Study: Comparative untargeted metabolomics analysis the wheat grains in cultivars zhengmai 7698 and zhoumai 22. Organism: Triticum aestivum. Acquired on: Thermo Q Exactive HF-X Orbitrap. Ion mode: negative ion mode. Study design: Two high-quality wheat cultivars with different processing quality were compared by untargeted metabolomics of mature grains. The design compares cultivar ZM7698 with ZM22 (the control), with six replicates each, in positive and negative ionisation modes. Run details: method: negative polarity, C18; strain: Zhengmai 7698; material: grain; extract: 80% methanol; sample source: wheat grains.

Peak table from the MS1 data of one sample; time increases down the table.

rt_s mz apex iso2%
366 327.1810 1.4e6 -
367 405.0171 7.4e6 -
367 401.0050 5.8e6 -
367 171.1019 5.6e6 -
367 403.0208 4.1e6 -
367 213.1129 4.0e6 -
367 411.0460 1.7e6 -
367 259.1916 1.6e6 -
367 443.0528 1.4e6 -
367 323.1866 4.6e6 -
367 429.0368 2.6e6 -
367 275.0128 2.3e6 -
367 265.1446 1.5e6 -
367 169.1227 1.5e6 -
367 401.2548 1.3e6 -
368 367.0200 3.7e6 -
368 235.0951 2.5e6 -
368 391.1741 2.1e6 -
369 209.1180 5.9e6 -
369 397.0930 4.8e6 -
369 418.9958 4.0e6 -
369 413.0049 3.9e6 -
369 277.1059 3.0e6 -
369 648.3692 1.5e6 -
369 301.0286 1.3e6 -
369 292.9856 3.7e6 -
370 391.0015 6.7e6 -
370 312.9734 6.2e6 -
370 266.9867 5.5e6 -
370 278.9875 5.4e6 -
370 344.9979 4.3e6 -
370 270.9815 3.6e6 -
370 479.0338 3.1e6 -
370 591.3394 2.4e6 -
370 341.0220 2.2e6 -
370 351.0259 1.8e6 -
370 659.3270 1.5e6 -
370 465.0373 1.3e6 -
370 300.9918 6.7e6 -
370 246.9812 6.0e6 -
370 326.9888 5.1e6 -
370 255.0058 4.2e6 -
370 647.3657 4.1e6 -
370 449.0057 3.8e6 -
370 386.9896 3.2e6 -
370 375.0267 2.4e6 -
370 322.9778 1.3e6 -
371 211.1336 7.8e6 -
371 281.0030 6.2e6 -
371 320.9978 6.1e6 -
371 284.9969 5.9e6 -
371 229.0091 5.3e6 -
371 322.9942 5.3e6 -
371 286.9944 5.3e6 -
371 329.0036 5.2e6 -
371 287.0124 5.0e6 -
371 361.0106 4.8e6 -
371 365.0044 4.5e6 -
371 315.0075 4.3e6 -
371 279.1214 4.2e6 -
371 335.0136 4.0e6 -
371 395.0140 4.0e6 -
371 290.9878 3.5e6 -
371 348.9923 3.5e6 -
371 307.0184 3.1e6 -
371 379.0202 2.9e6 -
371 306.9825 2.3e6 -
371 349.0290 2.1e6 -
371 649.3814 1.9e6 -
371 209.0817 1.7e6 -
372 356.9986 7.6e6 -
372 423.0079 6.1e6 -
372 377.2912 6.1e6 -
372 437.0234 5.9e6 -
372 295.0009 4.8e6 -
372 465.0179 4.6e6 -
372 310.9948 3.9e6 -
372 451.0393 3.7e6 -
372 293.0037 3.7e6 -
372 299.0141 3.6e6 -
372 435.0272 3.5e6 -
372 409.0301 2.2e6 -
372 527.0350 2.1e6 -
372 461.0434 2.0e6 -
372 423.2973 1.9e6 -
372 347.1091 1.7e6 -
372 539.0343 1.6e6 -
372 299.0266 4.6e6 -
372 385.0108 4.2e6 -
372 408.9923 3.4e6 -
372 431.0328 2.7e6 -
372 463.1934 2.5e6 -
372 251.0925 2.2e6 -
372 389.0232 2.2e6 -
372 823.3987 2.0e6 -
372 589.3228 1.8e6 -
373 395.2054 8.1e6 -
373 389.0052 5.5e6 -
373 367.0825 3.5e6 -
373 459.0089 2.7e6 -
373 431.2295 2.3e6 -
373 349.2001 1.9e6 -
373 281.0233 1.9e6 -
373 367.0390 1.4e6 -
373 280.9853 5.8e6 -
373 345.2284 5.3e6 -
373 339.0875 4.6e6 -
373 316.9863 4.2e6 -
373 319.0185 3.6e6 -
373 367.2106 2.4e6 -
374 305.0031 6.7e6 -
374 237.1107 6.0e6 -
374 336.9925 5.2e6 -
374 334.9954 4.8e6 -
374 379.0011 4.8e6 -
374 556.2338 4.4e6 -
374 313.0102 4.2e6 -
374 445.0114 3.4e6 -
374 236.9792 2.6e6 -
374 467.0338 2.6e6 -
374 499.0031 2.4e6 -
374 578.2159 1.9e6 -
374 381.0351 1.8e6 -
374 361.0291 1.7e6 -
374 394.8908 1.4e6 -
374 439.0397 1.3e6 -
375 317.0045 4.9e6 -
375 441.2474 4.6e6 -
375 221.0817 2.5e6 -
375 449.0432 1.8e6 -
375 332.9983 4.5e6 -
375 469.0298 4.4e6 -
375 325.0095 4.4e6 -
375 375.0072 3.6e6 -
375 513.0186 2.6e6 -
375 511.0401 2.4e6 -
375 411.0268 2.2e6 -
375 409.1872 1.7e6 -
375 693.4078 1.7e6 -
375 453.0361 1.3e6 -
375 425.0423 1.2e6 -
376 421.0115 4.6e6 -
376 453.0180 4.1e6 -
376 312.9918 4.1e6 -
376 403.0014 4.0e6 -
376 359.2809 3.9e6 -
376 380.9984 3.8e6 -
376 393.0175 3.0e6 -
376 449.2761 3.0e6 -
376 342.9828 3.0e6 -
376 157.0862 2.6e6 -
376 475.0211 2.5e6 -
376 447.2603 2.3e6 -
376 515.2862 2.2e6 -
376 507.0280 2.1e6 -
376 543.0472 2.1e6 -
376 489.0379 1.8e6 -
376 415.2348 1.7e6 -
376 521.0244 1.6e6 -
376 413.0422 1.5e6 -
376 475.0400 1.4e6 -
376 373.0292 1.4e6 -
376 303.0256 1.2e6 -
376 435.9579 5.3e6 -
376 387.0077 3.1e6 -
376 199.1335 2.7e6 -
377 571.3108 6.2e6 -
377 374.9892 5.0e6 -
377 302.9875 4.9e6 -
377 417.0172 4.0e6 -
377 440.9985 3.8e6 -
377 377.0233 2.9e6 -
377 344.9795 1.7e6 -
377 353.2320 1.6e6 -
377 169.0863 6.8e6 -
377 343.0005 4.4e6 -
377 359.0138 3.6e6 -
377 471.0083 3.6e6 -
377 357.0163 3.5e6 -
377 258.9814 3.2e6 -
377 485.0246 3.0e6 -
377 362.9889 2.9e6 -
377 425.0243 2.7e6 -
377 237.0743 2.7e6 -
377 483.0449 2.5e6 -
377 125.0961 2.2e6 -
377 467.2241 2.1e6 -
377 457.0308 2.1e6 -
377 441.0364 1.8e6 -
377 563.0143 1.8e6 -
377 639.2981 1.7e6 -
377 402.9839 1.5e6 -
377 575.0150 1.5e6 -
378 569.2950 7.2e6 -
378 353.0043 4.9e6 -
378 515.0149 3.4e6 -
378 282.9814 3.3e6 -
378 281.1759 2.6e6 -
378 385.2235 2.2e6 -
378 400.9863 2.0e6 -
378 310.1639 1.9e6 -
378 473.0434 1.6e6 -
379 399.0263 3.0e6 -
379 493.0120 2.4e6 -
379 363.2181 2.2e6 -
379 443.0337 2.0e6 -
379 637.2827 1.8e6 -
379 493.0496 1.5e6 -
379 183.1385 4.7e6 -
379 376.9859 2.8e6 -
379 459.0273 2.7e6 -
379 391.0210 2.5e6 -
379 328.9861 2.1e6 -
379 378.9831 1.3e6 -
380 311.0881 7.1e6 -
380 249.1108 5.7e6 -
380 314.9879 5.2e6 -
380 321.1709 4.4e6 -
380 346.9944 4.4e6 -
380 338.9886 4.1e6 -
380 382.9954 3.6e6 -
380 345.0164 3.6e6 -
380 430.9957 2.9e6 -
380 379.0756 2.5e6 -
380 461.0244 2.4e6 -
380 493.0680 2.3e6 -
380 364.9859 2.1e6 -
380 515.0515 2.1e6 -
380 421.0296 1.9e6 -
380 559.0221 1.7e6 -
380 503.0337 1.3e6 -
380 357.0935 7.6e6 -
380 433.0115 5.7e6 -
380 337.0100 5.0e6 -
380 363.0074 4.7e6 -
380 451.0021 4.5e6 -
380 377.0045 4.1e6 -
380 425.0809 3.4e6 -
380 447.0083 3.2e6 -
380 427.0022 2.9e6 -
380 404.9984 2.8e6 -
380 441.0182 2.7e6 -
380 420.9924 2.5e6 -
380 531.0086 2.3e6 -
380 351.2157 2.1e6 -
380 447.0627 2.1e6 -
380 233.1157 2.0e6 -
380 473.0246 2.0e6 -
380 458.9894 2.0e6 -
380 487.0017 1.9e6 -
380 541.0317 1.8e6 -
380 535.3117 1.7e6 -
380 557.0252 1.7e6 -
380 446.9896 1.6e6 -
380 391.2709 1.5e6 -
380 595.0220 1.5e6 -
380 455.0332 1.5e6 -
380 521.0439 1.3e6 -
381 497.0246 3.7e6 -
381 465.2086 3.0e6 -
381 466.9962 2.2e6 -
381 488.9990 2.2e6 -
381 511.0209 2.0e6 -
381 493.0307 1.9e6 -
381 423.0275 1.8e6 -
381 523.0219 1.6e6 -
381 539.0154 1.5e6 -
381 502.9955 1.4e6 -
382 455.0142 5.7e6 -
382 331.0011 4.4e6 -
382 397.0108 4.4e6 -
382 274.9764 4.2e6 -
382 370.9949 4.0e6 -
382 537.0179 3.1e6 -
382 452.9985 2.9e6 -
382 477.0178 2.9e6 -
382 443.0148 2.9e6 -
382 527.0149 2.6e6 -
382 401.0229 2.6e6 -
382 485.0049 2.4e6 -
382 468.9925 2.3e6 -
382 525.0185 2.1e6 -
382 463.0396 2.0e6 -
382 180.9885 1.8e6 -
382 567.0283 1.5e6 -
382 371.0311 1.4e6 -
382 144.9909 1.2e6 -
382 487.0207 4.4e6 -
382 406.9955 4.1e6 -
382 313.2751 4.0e6 -
382 519.0269 3.8e6 -
382 415.0017 3.8e6 -
382 439.0019 3.7e6 -
382 411.0082 3.7e6 -
382 394.9951 3.5e6 -
382 350.9889 3.4e6 -
382 449.0237 3.4e6 -
382 467.0142 3.2e6 -
382 503.0152 3.1e6 -
382 392.9985 3.1e6 -
382 437.0048 3.0e6 -
382 407.0139 3.0e6 -
382 340.9853 3.0e6 -
382 369.0168 2.8e6 -
382 547.0216 2.8e6 -
382 360.9920 2.8e6 -
382 499.0208 2.6e6 -
382 432.9923 2.4e6 -
382 517.0309 2.3e6 -
382 434.9898 2.2e6 -
382 497.0056 2.1e6 -
382 424.9863 2.1e6 -
382 491.0340 2.0e6 -
382 339.0250 2.0e6 -
382 513.0365 1.8e6 -
382 471.0271 1.8e6 -
382 454.9954 1.7e6 -
382 334.9775 1.7e6 -
382 465.0534 1.6e6 -
383 373.1635 5.1e6 -
383 483.0086 4.3e6 -
383 435.0077 4.3e6 -
383 473.0047 4.0e6 -
383 505.0114 3.8e6 -
383 529.0309 3.1e6 -
383 324.2182 3.0e6 -
383 463.0022 2.8e6 -
383 461.0055 2.8e6 -
383 500.9998 2.5e6 -
383 533.0057 2.5e6 -
383 235.1338 2.5e6 -
383 493.2401 2.5e6 -
383 509.0243 2.4e6 -
383 533.0433 2.4e6 -
383 491.0154 2.4e6 -
383 561.0384 2.3e6 -
383 451.0210 2.3e6 -
383 579.0291 2.3e6 -
383 469.0113 2.2e6 -
383 398.9894 2.2e6 -
383 517.0114 2.2e6 -
383 442.9957 2.0e6 -
383 366.9837 2.0e6 -
383 289.1810 2.0e6 -
383 443.1670 2.0e6 -
383 533.1963 1.9e6 -
383 531.0276 1.9e6 -
383 410.9895 1.9e6 -
383 511.0025 1.9e6 -
383 565.0512 1.8e6 -
383 476.9993 1.8e6 -
383 480.9925 1.8e6 -
383 433.0301 1.7e6 -
383 519.0079 1.7e6 -
383 543.0086 1.7e6 -
383 383.0318 1.6e6 -
383 553.0116 1.6e6 -
383 545.0055 1.6e6 -
383 549.0377 1.5e6 -
383 543.0283 1.5e6 -
383 470.9886 1.3e6 -
383 501.0365 3.5e6 -
383 372.9917 3.1e6 -
383 409.0116 2.9e6 -
383 311.2594 2.8e6 -
383 396.9921 2.8e6 -
383 543.3179 2.7e6 -
383 285.2073 2.6e6 -
383 439.0204 2.4e6 -
383 479.0149 2.4e6 -
383 481.0302 2.3e6 -
383 523.0021 2.2e6 -
383 535.0216 2.0e6 -
383 499.0405 1.9e6 -
383 555.0084 1.7e6 -
383 356.9796 1.5e6 -
383 491.2246 1.2e6 -
384 423.2369 5.6e6 -
384 298.9947 4.9e6 -
384 429.0175 3.2e6 -
384 427.0206 2.9e6 -
384 425.0050 2.9e6 -
384 428.9988 2.9e6 -
384 569.0251 2.8e6 -
384 457.0115 2.7e6 -
384 495.0084 2.5e6 -
384 565.0117 2.3e6 -
384 464.9987 2.3e6 -
384 490.9957 2.3e6 -
384 583.0424 2.2e6 -
384 545.0252 2.2e6 -
384 507.0086 2.1e6 -
384 489.0179 2.0e6 -
384 475.0019 2.0e6 -
384 521.0054 1.9e6 -
384 529.0113 1.9e6 -
384 478.9961 1.9e6 -
384 422.9894 1.8e6 -
384 597.0186 1.8e6 -
384 412.9860 1.7e6 -
